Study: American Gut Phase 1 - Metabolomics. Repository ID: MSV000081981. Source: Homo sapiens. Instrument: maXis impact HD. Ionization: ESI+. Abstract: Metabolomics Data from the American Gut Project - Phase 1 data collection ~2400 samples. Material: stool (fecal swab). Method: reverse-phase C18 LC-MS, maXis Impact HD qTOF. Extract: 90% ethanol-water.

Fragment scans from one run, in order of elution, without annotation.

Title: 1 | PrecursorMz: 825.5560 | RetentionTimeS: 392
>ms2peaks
89.0590  0.012
131.0692  0.008
133.0844  0.012
134.0888  0.009
763.3979  0.011
821.6068  0.070
822.6092  0.048
823.4099  0.098
823.6007  0.013
825.5562  1.000

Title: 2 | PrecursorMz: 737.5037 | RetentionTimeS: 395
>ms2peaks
85.1000  0.008
89.0584  0.019
133.0850  0.014
557.3126  0.019
677.3533  0.015
733.5411  0.014
734.5532  0.019
735.4154  0.009
735.4845  0.008
737.5037  1.000

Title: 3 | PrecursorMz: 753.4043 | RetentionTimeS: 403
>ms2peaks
108.0877  0.052
453.2991  0.110
513.3175  0.096
573.3348  0.095
691.4138  0.084
693.3802  0.204
694.3859  0.135
751.4363  0.197
751.5128  0.121
753.4061  1.000

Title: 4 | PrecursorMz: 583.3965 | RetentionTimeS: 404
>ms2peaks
89.0577  0.072
133.0845  0.096
177.1123  0.119
345.2487  0.055
401.2657  0.105
461.2889  0.193
521.3062  0.154
574.8804  0.082
581.3284  1.000
583.4000  0.098

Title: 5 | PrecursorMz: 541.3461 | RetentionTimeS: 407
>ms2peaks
89.0587  0.109
133.0841  0.170
177.1085  0.079
210.1166  0.059
439.2564  0.070
530.3629  0.064
530.8564  0.160
538.8658  0.099
539.3776  0.072
541.3461  1.000

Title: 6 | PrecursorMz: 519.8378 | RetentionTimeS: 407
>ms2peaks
89.0586  0.228
133.0844  0.251
144.0727  0.076
177.1137  0.121
254.1410  0.081
333.1857  0.089
508.3404  0.138
508.8535  0.111
516.8587  0.109
519.8349  1.000

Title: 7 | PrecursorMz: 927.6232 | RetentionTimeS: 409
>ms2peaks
686.3966  0.027
745.4101  0.045
865.4514  0.050
866.4647  0.027
923.4956  0.032
923.6689  0.063
924.5032  0.040
924.6694  0.030
925.4802  0.286
927.6220  1.000

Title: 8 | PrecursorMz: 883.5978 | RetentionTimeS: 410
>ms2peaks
87.0458  0.008
89.0585  0.024
90.0637  0.009
133.0847  0.021
701.4153  0.009
827.4341  0.010
879.6490  0.052
880.6525  0.039
881.5974  0.008
883.5980  1.000

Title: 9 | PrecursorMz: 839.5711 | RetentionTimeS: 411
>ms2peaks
133.0844  0.015
479.3097  0.008
539.3376  0.012
779.4173  0.012
780.4166  0.017
835.6204  0.033
836.6177  0.032
837.4505  0.013
837.6306  0.011
839.5720  1.000

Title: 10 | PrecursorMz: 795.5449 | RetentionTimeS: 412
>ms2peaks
89.0574  0.005
133.0842  0.009
177.1088  0.006
774.5771  0.007
791.5927  0.059
792.5939  0.026
793.4346  0.006
793.5183  0.006
793.6084  0.005
795.5454  1.000

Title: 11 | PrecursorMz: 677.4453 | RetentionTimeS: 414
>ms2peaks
177.1103  0.006
619.3531  0.006
619.4411  0.110
620.4442  0.046
621.4448  0.014
674.4905  0.011
675.4058  0.007
675.4940  0.006
677.4460  1.000

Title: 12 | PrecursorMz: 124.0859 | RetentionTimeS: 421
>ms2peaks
123.0916  0.189
124.0371  0.033
124.0856  1.000

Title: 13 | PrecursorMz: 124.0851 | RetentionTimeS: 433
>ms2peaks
83.0592  0.025
84.0528  0.022
108.0679  0.022
124.0861  1.000

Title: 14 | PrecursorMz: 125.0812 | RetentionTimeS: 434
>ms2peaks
97.0749  0.082
125.0815  1.000

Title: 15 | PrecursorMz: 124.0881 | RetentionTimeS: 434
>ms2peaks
83.0627  0.030
84.0429  0.025
124.0859  1.000

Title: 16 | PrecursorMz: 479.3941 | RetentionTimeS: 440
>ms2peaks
89.0589  0.971
91.0727  0.134
113.1309  0.148
133.0840  1.000
134.0855  0.134
177.1115  0.634
197.2216  0.127
239.1450  0.141
283.1701  0.419
479.3957  0.653

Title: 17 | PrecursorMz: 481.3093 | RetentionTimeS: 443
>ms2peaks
80.0549  0.064
89.0576  0.128
133.0880  0.129
139.1441  0.046
165.0918  0.034
191.0918  0.040
199.0983  0.035
283.2643  0.185
362.2215  0.063
481.3088  1.000

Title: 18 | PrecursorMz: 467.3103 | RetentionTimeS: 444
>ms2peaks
85.1026  0.050
89.0580  0.162
133.0861  0.156
177.1084  0.094
199.1244  0.075
221.1363  0.049
254.1389  0.051
456.3204  0.057
465.3355  0.043
467.3087  1.000

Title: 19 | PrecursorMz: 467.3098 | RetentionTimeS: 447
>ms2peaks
159.0922  0.149
177.1130  0.062
188.0706  0.368
205.0984  0.241
206.1031  0.094
239.1462  0.062
351.1970  0.131
423.3562  0.052
456.3135  0.061
467.3093  1.000

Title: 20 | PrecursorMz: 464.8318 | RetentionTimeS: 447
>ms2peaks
89.0613  1.000
109.0990  0.569
132.0852  0.646
188.0990  0.846
195.1516  0.631
205.1035  0.677
210.1275  0.908
351.7127  0.492
391.1994  0.461
456.3189  0.846

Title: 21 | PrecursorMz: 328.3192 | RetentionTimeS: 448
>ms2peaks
85.0998  0.081
89.0588  0.111
179.1021  0.083
207.1253  0.127
267.2708  0.087
310.2711  0.170
310.3094  0.138
311.3035  0.114
326.3758  0.081
328.3167  1.000

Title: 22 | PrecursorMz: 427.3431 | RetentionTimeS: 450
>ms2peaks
85.1018  0.197
117.0924  0.183
122.1043  0.113
138.1371  0.204
163.9632  0.141
165.0894  0.796
239.2361  0.183
425.2873  1.000
425.3250  0.134
425.3792  0.148

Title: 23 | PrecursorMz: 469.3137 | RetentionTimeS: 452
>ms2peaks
116.0597  0.031
130.0564  0.045
159.0909  0.047
163.9742  0.087
205.0958  0.043
222.1521  0.036
453.2000  0.035
466.5294  0.066
467.5401  0.043
469.3151  1.000

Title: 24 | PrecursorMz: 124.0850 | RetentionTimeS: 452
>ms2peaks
83.0269  0.032
99.9484  0.015
107.0591  0.014
124.0855  1.000

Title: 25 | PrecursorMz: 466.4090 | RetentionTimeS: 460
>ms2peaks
89.0604  0.359
133.0834  0.150
195.1197  0.066
205.1904  0.071
239.1439  0.276
240.1550  0.126
298.0807  0.077
405.2978  0.137
449.3849  1.000
450.3879  0.193

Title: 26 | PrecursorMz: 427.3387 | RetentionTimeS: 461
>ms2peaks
120.0798  0.104
121.1006  0.005
166.0853  0.118
265.2498  0.006
297.2160  0.005
395.0134  0.005
427.3386  1.000

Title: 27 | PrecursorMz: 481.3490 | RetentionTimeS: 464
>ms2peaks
224.2042  0.060
239.1437  0.070
265.0887  0.093
316.9449  0.058
322.2488  0.053
345.3155  0.065
357.2356  0.115
423.2934  0.055
463.3952  0.075
481.3510  1.000

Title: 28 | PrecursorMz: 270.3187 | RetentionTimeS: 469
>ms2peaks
85.0970  0.115
143.0607  0.055
198.9350  0.043
270.3148  1.000

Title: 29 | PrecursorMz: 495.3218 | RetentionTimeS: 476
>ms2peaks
87.0408  0.031
89.0604  0.031
90.0615  0.028
98.9831  0.026
133.0853  0.083
311.2936  0.288
312.2939  0.044
488.0150  0.019
493.3553  0.039
495.3242  1.000

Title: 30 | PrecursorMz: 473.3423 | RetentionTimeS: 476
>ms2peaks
89.0571  0.159
98.9842  0.156
117.0895  0.144
133.0850  0.333
177.1087  0.159
257.2494  0.128
290.1774  0.128
311.2958  1.000
312.2904  0.128
471.3329  0.272

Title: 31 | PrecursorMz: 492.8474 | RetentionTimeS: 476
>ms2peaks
89.0580  0.257
98.9807  0.505
124.0821  0.327
139.1549  0.317
311.2972  1.000
377.2144  0.248
394.1289  0.366
489.8221  0.327
490.4259  0.555
490.7899  0.307

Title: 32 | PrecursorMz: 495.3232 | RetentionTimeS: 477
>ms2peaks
89.0586  0.046
133.0890  0.051
175.0954  0.033
311.2939  0.147
312.2919  0.056
435.3615  0.038
486.0576  0.036
492.5482  0.033
493.3386  0.074
495.3250  1.000

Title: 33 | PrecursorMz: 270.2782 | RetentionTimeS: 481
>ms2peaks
85.1022  0.133
240.9380  0.069
252.2645  0.057
254.2457  0.059
270.2804  1.000

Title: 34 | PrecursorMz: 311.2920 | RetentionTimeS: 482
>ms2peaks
82.0617  0.061
88.0755  0.076
110.1030  0.071
130.0894  0.063
219.1217  0.086
265.1914  0.071
270.2799  0.061
274.2844  0.074
309.2783  0.046
311.2909  1.000

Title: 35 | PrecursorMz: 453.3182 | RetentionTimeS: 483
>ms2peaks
99.0797  0.066
111.1210  0.090
171.1162  0.053
184.1759  0.055
237.2531  0.050
239.1540  0.058
368.7173  0.063
394.6610  0.058
413.2631  0.063
453.3219  1.000

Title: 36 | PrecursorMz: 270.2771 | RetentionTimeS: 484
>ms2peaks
84.0798  0.097
98.0992  0.047
122.1027  0.057
149.1315  0.075
253.1345  0.065
253.2381  0.127
254.2491  0.050
259.9259  0.085
268.1784  0.062
270.2799  1.000

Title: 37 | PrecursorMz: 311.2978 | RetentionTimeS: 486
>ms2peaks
83.0482  0.605
83.0863  0.553
88.0728  1.000
121.0661  0.447
123.0790  0.736
254.1068  1.000
309.3142  0.763

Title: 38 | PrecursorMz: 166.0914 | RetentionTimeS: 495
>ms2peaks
84.0419  0.079
124.0852  1.000
125.0814  0.056

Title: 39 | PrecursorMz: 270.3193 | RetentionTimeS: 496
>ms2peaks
79.0544  0.600
109.1012  0.600
154.8333  1.000
181.1577  0.475
189.0948  0.400
211.1161  0.400

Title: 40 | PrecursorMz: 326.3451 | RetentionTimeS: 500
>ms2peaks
95.0854  0.070
97.0956  0.049
116.1036  0.078
174.9882  0.100
182.1892  0.051
284.2807  0.089
307.2978  0.068
324.2357  0.073
324.2672  0.054
326.3412  1.000

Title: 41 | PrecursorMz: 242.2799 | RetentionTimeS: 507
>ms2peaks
85.1017  0.111
99.1164  0.082
211.1256  0.059
242.2822  1.000

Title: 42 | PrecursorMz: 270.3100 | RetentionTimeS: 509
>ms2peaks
97.0670  0.631
111.1164  0.526
150.0858  0.500
211.1747  1.000
229.9430  0.894
242.0348  0.842
254.2503  0.526

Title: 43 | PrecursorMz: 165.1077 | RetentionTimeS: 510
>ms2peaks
84.0443  0.175
111.0771  0.175
121.0519  0.119
121.0777  0.175
124.0875  1.000
148.0558  0.169
148.0828  0.113
165.1104  0.339

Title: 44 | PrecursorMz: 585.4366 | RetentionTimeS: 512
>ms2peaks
95.0871  0.071
101.0695  0.071
124.0877  0.059
125.1308  0.065
133.0967  0.077
212.0839  0.067
582.9098  0.063
583.4475  0.079
583.8837  0.063
585.4313  1.000

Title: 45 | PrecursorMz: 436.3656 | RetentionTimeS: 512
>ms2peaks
85.0996  0.048
98.9837  1.000
116.9944  0.196
169.0349  0.052
198.0175  0.052
267.1678  0.080
268.0884  0.055
306.1260  0.050
397.2910  0.054
434.3018  0.064

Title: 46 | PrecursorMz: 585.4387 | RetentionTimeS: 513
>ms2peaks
122.0257  0.090
147.1109  0.090
184.1254  0.098
250.1865  0.090
279.2050  0.112
311.3005  0.156
461.3647  0.123
464.4124  0.090
583.3913  0.101
585.4319  1.000

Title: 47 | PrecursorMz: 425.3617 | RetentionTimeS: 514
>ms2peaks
86.0956  0.044
87.0449  0.073
159.0434  0.043
297.1279  0.073
319.3109  0.043
323.2925  0.062
330.2940  0.046
365.2114  0.066
423.3558  0.075
425.3603  1.000

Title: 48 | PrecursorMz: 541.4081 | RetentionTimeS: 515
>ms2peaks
116.0720  0.083
124.0790  0.083
165.0901  0.697
179.1124  0.083
273.1800  0.081
538.3769  0.109
538.5385  0.129
538.8878  0.120
539.3798  0.107
541.4086  1.000

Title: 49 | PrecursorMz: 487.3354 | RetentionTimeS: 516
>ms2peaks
120.0801  0.298
166.0835  0.104
263.0784  0.429
319.1462  0.204
375.2111  0.301
389.1310  0.121
431.2631  0.360
432.2727  0.353
485.3386  0.138
487.3381  1.000

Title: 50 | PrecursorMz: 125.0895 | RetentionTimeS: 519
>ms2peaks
83.0568  1.000
84.0430  0.348
109.0640  0.247
109.0786  0.427

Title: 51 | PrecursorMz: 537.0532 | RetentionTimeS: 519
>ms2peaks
117.0913  0.369
157.1231  0.119
175.1321  0.331
233.1711  0.297
281.2938  0.147
282.2796  1.000
283.2819  0.206
291.2212  0.156
299.3095  0.181
534.3789  0.134

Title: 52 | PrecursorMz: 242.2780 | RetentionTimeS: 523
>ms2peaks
85.0989  1.000
137.1335  0.609

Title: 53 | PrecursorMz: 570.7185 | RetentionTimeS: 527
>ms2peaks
99.0805  0.161
124.0826  0.131
149.0648  0.107
176.9819  0.124
186.1221  0.161
508.5029  0.117
567.3583  0.113
567.8980  0.282
568.4013  0.155
570.7175  1.000

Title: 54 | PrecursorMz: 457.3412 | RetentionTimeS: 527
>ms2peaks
100.9904  0.091
163.1037  0.103
189.1678  0.073
284.2630  0.091
411.2652  0.062
414.9827  0.053
431.2957  0.106
454.4414  0.085
455.4566  0.050
457.3427  1.000

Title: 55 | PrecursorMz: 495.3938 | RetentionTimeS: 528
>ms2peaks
98.9838  1.000
116.9936  0.134
267.1700  0.153
435.3578  0.202
457.3384  0.089

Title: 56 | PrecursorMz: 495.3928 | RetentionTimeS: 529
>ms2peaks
98.9825  1.000
113.1347  0.031
116.9941  0.078
267.1707  0.185
268.1727  0.062
435.3587  0.186
436.3654  0.107
457.3416  0.123

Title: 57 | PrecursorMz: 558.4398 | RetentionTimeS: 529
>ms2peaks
81.0328  0.105
98.9838  0.125
117.0902  0.288
124.0865  1.000
126.0694  0.116
132.0638  0.178
165.0898  0.331
175.1338  0.191
186.1225  0.162
233.1738  0.121

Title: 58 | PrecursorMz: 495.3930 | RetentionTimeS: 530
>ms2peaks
98.9313  0.031
98.9836  1.000
116.9946  0.070
267.1706  0.208
435.3592  0.215
436.3628  0.041
457.3416  0.079

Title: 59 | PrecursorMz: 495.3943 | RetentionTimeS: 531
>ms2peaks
98.9835  1.000
267.1714  0.203
268.1734  0.030
435.3597  0.202
436.3635  0.041
457.3462  0.112

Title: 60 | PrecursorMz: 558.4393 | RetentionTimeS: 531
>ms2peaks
98.9816  0.058
117.0879  0.101
123.0923  0.045
124.0864  1.000
125.0667  0.050
126.0625  0.069
132.0631  0.066
165.0891  0.169
166.1259  0.042
186.1201  0.056
